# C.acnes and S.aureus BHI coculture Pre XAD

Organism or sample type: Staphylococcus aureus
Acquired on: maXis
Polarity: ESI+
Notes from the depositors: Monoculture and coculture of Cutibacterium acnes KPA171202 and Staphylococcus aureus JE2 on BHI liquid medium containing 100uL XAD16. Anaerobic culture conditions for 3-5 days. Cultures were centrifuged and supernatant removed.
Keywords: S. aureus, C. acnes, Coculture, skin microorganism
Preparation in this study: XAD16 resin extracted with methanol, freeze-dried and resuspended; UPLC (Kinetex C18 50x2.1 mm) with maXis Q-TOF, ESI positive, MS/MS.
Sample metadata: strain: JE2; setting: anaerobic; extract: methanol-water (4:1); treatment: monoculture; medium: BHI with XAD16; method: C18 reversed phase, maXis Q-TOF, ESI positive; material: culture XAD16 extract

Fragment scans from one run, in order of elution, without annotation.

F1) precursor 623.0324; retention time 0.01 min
393.9715 / 224
413.9762 / 145
415.9732 / 124
455.9872 / 217
475.9933 / 233
477.9895 / 417
540.0056 / 999
541.0090 / 123
558.0159 / 356
623.0318 / 958

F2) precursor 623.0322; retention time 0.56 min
331.9537 / 112
393.9707 / 214
413.9767 / 131
415.9729 / 134
455.9878 / 193
475.9935 / 228
477.9896 / 374
540.0059 / 999
558.0163 / 321
623.0324 / 929

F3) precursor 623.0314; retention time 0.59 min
331.9535 / 121
393.9706 / 205
413.9778 / 153
415.9734 / 126
455.9885 / 214
475.9931 / 227
477.9908 / 366
540.0071 / 999
558.0172 / 341
623.0327 / 932

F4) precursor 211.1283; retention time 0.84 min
95.0609 / 55
110.0716 / 999
111.0743 / 68
129.1039 / 53
138.1287 / 88
156.0758 / 346
183.1492 / 44

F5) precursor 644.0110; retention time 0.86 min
158.9665 / 78
177.0615 / 526
191.0764 / 999
200.0400 / 161
226.9521 / 339
242.9219 / 88
313.0349 / 97
327.0553 / 92
413.1322 / 136
644.0074 / 831

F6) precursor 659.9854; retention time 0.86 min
158.9615 / 102
177.0616 / 491
178.0636 / 92
191.0767 / 999
192.0795 / 108
226.9529 / 438
242.9240 / 113
245.0500 / 103
313.0386 / 95
327.0507 / 201

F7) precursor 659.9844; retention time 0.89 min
158.9632 / 273
177.0599 / 444
191.0760 / 999
193.0344 / 132
207.0523 / 152
226.9524 / 844
242.9257 / 487
313.0325 / 222
327.0465 / 220
362.9251 / 143

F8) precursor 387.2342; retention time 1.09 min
118.0857 / 470
210.1226 / 89
211.1078 / 691
212.1101 / 74
270.1557 / 999
271.1611 / 105

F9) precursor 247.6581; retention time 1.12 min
110.0717 / 958
129.1017 / 91
166.0620 / 140
176.1183 / 278
183.1508 / 116
221.1389 / 211
229.1527 / 367
231.1244 / 999
232.1226 / 135
235.1176 / 285

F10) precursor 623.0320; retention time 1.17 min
393.9709 / 204
413.9782 / 112
415.9715 / 133
455.9882 / 157
475.9934 / 195
477.9896 / 342
540.0071 / 864
541.0107 / 110
558.0162 / 328
623.0312 / 999

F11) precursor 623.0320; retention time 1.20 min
393.9705 / 202
413.9772 / 126
415.9724 / 131
455.9871 / 183
475.9937 / 233
477.9905 / 374
540.0063 / 999
541.0078 / 111
558.0187 / 298
623.0323 / 973

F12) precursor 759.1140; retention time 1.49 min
121.0656 / 406
136.0590 / 53
226.1505 / 50
286.0989 / 42
288.1014 / 42
456.1414 / 42
540.0116 / 98
622.0292 / 999
623.0312 / 219
624.0329 / 53

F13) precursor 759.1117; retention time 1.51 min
121.0659 / 419
136.0646 / 101
138.0926 / 120
477.9867 / 42
539.9961 / 55
622.0290 / 999
623.0325 / 113

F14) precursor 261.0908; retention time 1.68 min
120.0807 / 41
132.1009 / 44
136.0759 / 48
141.0667 / 203
197.0920 / 999
198.0956 / 124

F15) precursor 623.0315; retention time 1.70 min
393.9704 / 184
413.9773 / 125
415.9753 / 124
455.9870 / 162
475.9946 / 211
477.9909 / 362
540.0070 / 947
541.0109 / 132
558.0173 / 292
623.0336 / 999

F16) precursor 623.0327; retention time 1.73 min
393.9718 / 190
413.9771 / 103
415.9719 / 114
455.9881 / 162
475.9947 / 222
477.9895 / 347
540.0063 / 940
541.0119 / 103
558.0171 / 308
623.0327 / 999

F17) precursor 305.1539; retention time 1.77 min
136.0761 / 247
185.0965 / 98
201.1248 / 80
203.1031 / 78
209.1023 / 137
227.1134 / 999
228.1181 / 111
244.1401 / 572
245.1411 / 75
275.1454 / 44

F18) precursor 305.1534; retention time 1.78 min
136.0751 / 303
173.1299 / 61
185.0948 / 88
201.1232 / 63
203.1039 / 118
209.1034 / 150
227.1142 / 999
228.1173 / 137
244.1403 / 761
245.1427 / 83

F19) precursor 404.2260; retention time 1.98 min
110.0698 / 148
130.0508 / 142
147.0754 / 364
227.1021 / 260
231.1234 / 201
244.1281 / 999
266.1601 / 250
294.1198 / 161
323.1438 / 186
351.1397 / 183

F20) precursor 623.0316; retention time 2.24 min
331.9531 / 126
393.9706 / 230
413.9772 / 123
415.9717 / 149
455.9859 / 193
475.9933 / 239
477.9898 / 393
540.0064 / 999
558.0159 / 376
623.0318 / 907

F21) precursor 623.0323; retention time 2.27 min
331.9542 / 132
393.9694 / 224
413.9757 / 153
415.9709 / 156
455.9863 / 187
475.9918 / 241
477.9882 / 373
540.0045 / 969
558.0151 / 368
623.0308 / 999

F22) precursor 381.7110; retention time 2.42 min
129.1041 / 328
136.0758 / 999
147.0439 / 118
181.0961 / 135
215.1399 / 314
232.1398 / 108
239.1149 / 99
239.1476 / 240
240.1351 / 183
379.2070 / 111

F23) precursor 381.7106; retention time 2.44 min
119.0508 / 111
129.1022 / 260
136.0752 / 999
137.0781 / 123
147.0459 / 134
181.0944 / 107
211.1200 / 112
215.1390 / 347
239.1505 / 192
240.1332 / 191

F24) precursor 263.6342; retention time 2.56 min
110.0718 / 999
138.0660 / 82
166.0612 / 160
181.1062 / 68
209.1041 / 124
223.1547 / 52
227.1135 / 907
234.1267 / 54
244.1668 / 71
251.1555 / 60

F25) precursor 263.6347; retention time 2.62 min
102.0559 / 52
110.0717 / 999
143.1172 / 140
156.0774 / 55
181.1108 / 73
209.1041 / 205
227.1147 / 539
228.1179 / 62
244.1609 / 61
251.1499 / 65

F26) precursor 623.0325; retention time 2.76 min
393.9703 / 212
413.9760 / 129
415.9710 / 126
455.9870 / 199
475.9923 / 202
477.9889 / 404
540.0061 / 992
541.0087 / 122
558.0178 / 376
623.0316 / 999

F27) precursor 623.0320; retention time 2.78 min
331.9546 / 136
393.9709 / 239
413.9783 / 149
415.9734 / 144
455.9881 / 194
475.9930 / 252
477.9898 / 396
540.0068 / 999
558.0176 / 369
623.0332 / 962

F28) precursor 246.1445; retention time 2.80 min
110.0702 / 84
120.0827 / 201
125.0729 / 79
132.1013 / 103
150.0631 / 98
154.0753 / 82
181.0979 / 999
182.0958 / 151
183.1447 / 68
242.1951 / 84

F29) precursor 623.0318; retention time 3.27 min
331.9538 / 113
393.9696 / 223
413.9759 / 154
415.9727 / 130
455.9878 / 205
475.9940 / 228
477.9890 / 429
540.0060 / 999
558.0153 / 350
623.0317 / 925

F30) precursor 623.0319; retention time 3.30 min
331.9547 / 132
393.9718 / 229
413.9761 / 154
415.9736 / 156
455.9871 / 210
475.9949 / 242
477.9895 / 372
540.0066 / 999
558.0163 / 319
623.0319 / 983

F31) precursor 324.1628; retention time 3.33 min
183.1264 / 49
183.1486 / 88
200.1492 / 91
213.0894 / 64
229.1541 / 60
255.1105 / 55
271.1513 / 43
272.1354 / 999
273.1351 / 128

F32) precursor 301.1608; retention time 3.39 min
110.0714 / 102
129.1015 / 147
147.0749 / 73
171.0777 / 77
197.0997 / 77
217.1344 / 245
244.1321 / 76
245.1280 / 999
272.1341 / 193
287.1521 / 108

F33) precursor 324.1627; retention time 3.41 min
178.0903 / 64
183.1489 / 72
200.1510 / 104
210.0890 / 48
213.0885 / 85
229.1544 / 74
255.1090 / 64
271.1516 / 62
272.1357 / 999
273.1377 / 145

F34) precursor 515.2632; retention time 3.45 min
110.0705 / 554
129.0994 / 267
171.0752 / 270
187.1075 / 167
203.1007 / 183
215.1378 / 484
217.1315 / 204
226.1516 / 207
244.1655 / 999
266.1601 / 311

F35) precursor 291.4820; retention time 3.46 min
110.0720 / 999
111.0740 / 91
120.0832 / 102
129.1021 / 445
143.0802 / 141
156.0739 / 63
176.1161 / 71
209.1035 / 159
227.1149 / 770
230.1475 / 71

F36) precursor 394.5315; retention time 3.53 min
110.0719 / 93
120.0801 / 187
129.1032 / 70
177.1021 / 202
189.0871 / 999
190.0891 / 84
223.1553 / 65
230.1366 / 72
251.1522 / 60
309.1804 / 122

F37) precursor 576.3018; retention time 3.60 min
155.0917 / 58
217.1180 / 447
235.1184 / 132
266.1249 / 199
314.1708 / 999
315.1728 / 181
363.1764 / 228
419.7200 / 81
500.2364 / 80
573.3123 / 117

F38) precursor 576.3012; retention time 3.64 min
155.0912 / 79
217.1184 / 503
235.1196 / 172
244.1295 / 73
266.1245 / 221
314.1710 / 999
315.1721 / 176
363.1767 / 190
500.2350 / 95
573.3171 / 106

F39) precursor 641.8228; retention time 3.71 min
217.1178 / 370
235.1184 / 78
269.1068 / 188
314.1709 / 999
315.1745 / 148
363.1766 / 91
380.1717 / 108
397.1647 / 165
485.2411 / 77
641.8221 / 109

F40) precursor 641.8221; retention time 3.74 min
217.1177 / 341
235.1185 / 58
269.1063 / 148
314.1707 / 999
315.1739 / 138
363.1770 / 98
380.1707 / 78
397.1651 / 150
573.3149 / 64
641.8179 / 65

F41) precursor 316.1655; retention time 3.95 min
183.1235 / 60
200.1503 / 111
213.0868 / 105
227.1134 / 55
229.1541 / 99
255.1081 / 80
272.1349 / 999
273.1375 / 126

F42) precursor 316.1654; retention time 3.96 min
183.1233 / 70
200.1503 / 115
213.0864 / 115
227.1131 / 54
229.1542 / 92
255.1084 / 82
272.1347 / 999
273.1374 / 135

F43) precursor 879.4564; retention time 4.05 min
187.1088 / 101
244.1290 / 134
357.1776 / 167
454.2274 / 999
455.2312 / 233
511.2491 / 517
512.2476 / 109
523.2892 / 101
721.3895 / 115
879.4545 / 613

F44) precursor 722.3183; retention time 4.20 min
226.1181 / 80
244.1287 / 208
267.1160 / 92
331.1616 / 181
392.1632 / 92
428.2128 / 999
429.2166 / 223
481.2745 / 107
497.2680 / 104
612.3087 / 90

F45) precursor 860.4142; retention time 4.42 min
171.0764 / 111
188.1025 / 80
203.1022 / 260
284.1605 / 82
373.1711 / 999
374.1739 / 176
460.2544 / 104
488.2486 / 97
656.3232 / 207
860.4129 / 130

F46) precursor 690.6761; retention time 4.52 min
120.0804 / 176
226.1182 / 167
235.1428 / 217
245.1281 / 154
323.1707 / 229
331.1606 / 328
426.7524 / 211
428.2133 / 999
429.2153 / 237
608.3759 / 200

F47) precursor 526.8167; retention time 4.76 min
155.0810 / 72
229.1542 / 999
230.1574 / 103
313.6927 / 62
376.2192 / 51
398.7454 / 43
441.7626 / 94
442.2645 / 42
523.3337 / 42
526.8149 / 44

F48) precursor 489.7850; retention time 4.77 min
173.1281 / 423
226.1182 / 389
229.1545 / 999
230.1578 / 121
326.2072 / 619
327.2104 / 101
340.1608 / 569
341.1647 / 99
425.2507 / 135
453.2458 / 270

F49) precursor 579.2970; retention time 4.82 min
155.0809 / 103
185.1640 / 144
212.1026 / 133
217.1342 / 110
229.1538 / 999
230.1578 / 140
245.1270 / 92
263.1390 / 83
287.1353 / 140
320.1590 / 154

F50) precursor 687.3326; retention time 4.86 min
212.1028 / 178
217.0820 / 187
229.1546 / 999
230.1578 / 129
288.1188 / 87
343.1975 / 47
440.2499 / 266
441.2530 / 68
534.2197 / 141
647.3032 / 70

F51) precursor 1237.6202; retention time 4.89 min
440.2486 / 99
594.3228 / 163
838.4429 / 79
934.4188 / 173
935.4149 / 104
1100.5769 / 999
1101.5751 / 657
1102.5876 / 251
1106.5503 / 101
1107.5592 / 67

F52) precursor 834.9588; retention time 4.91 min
136.0751 / 277
181.0965 / 206
229.1545 / 819
292.1291 / 792
421.1717 / 771
617.2934 / 179
624.8774 / 321
625.3788 / 253
730.3752 / 227
834.9608 / 999

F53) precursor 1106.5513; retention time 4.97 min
376.1852 / 296
489.2703 / 240
595.3082 / 274
601.2576 / 240
618.2853 / 542
714.3504 / 224
731.3717 / 729
732.3692 / 310
852.4831 / 315
1106.5503 / 999

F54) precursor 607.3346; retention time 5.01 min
136.0752 / 80
183.1484 / 74
185.1640 / 100
213.0862 / 99
213.1592 / 112
230.1131 / 999
231.1158 / 112
245.1282 / 71
337.2227 / 201
365.2172 / 183

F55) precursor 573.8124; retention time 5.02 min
171.1483 / 355
199.1435 / 173
217.1328 / 70
344.1807 / 107
425.2097 / 84
426.2166 / 312
426.7188 / 167
474.7434 / 999
475.2453 / 543
475.7461 / 173

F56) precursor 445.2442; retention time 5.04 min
136.0753 / 851
155.0811 / 259
217.1327 / 512
229.1540 / 999
235.1431 / 553
245.1279 / 438
263.1382 / 156
286.1754 / 319
383.2277 / 487
399.2012 / 318

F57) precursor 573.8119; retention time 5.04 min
171.1488 / 497
199.1435 / 232
217.1334 / 99
227.1034 / 87
344.1806 / 155
426.2171 / 300
426.7176 / 152
474.7430 / 999
475.2451 / 480
475.7456 / 190

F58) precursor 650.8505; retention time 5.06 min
173.1286 / 98
201.1230 / 270
213.0862 / 102
230.1133 / 999
231.1159 / 111
300.1922 / 243
337.2234 / 163
365.2178 / 183
594.3244 / 104
609.3387 / 88

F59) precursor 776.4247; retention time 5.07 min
230.1139 / 137
245.1130 / 999
246.1159 / 117
331.1604 / 89
583.3235 / 242
584.3266 / 96
626.3494 / 99
707.4075 / 130
725.4194 / 300
726.4212 / 115

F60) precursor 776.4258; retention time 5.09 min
230.1125 / 123
245.1131 / 999
246.1164 / 138
331.1614 / 100
583.3240 / 235
584.3272 / 89
626.3497 / 78
707.4078 / 113
725.4203 / 248
726.4222 / 110
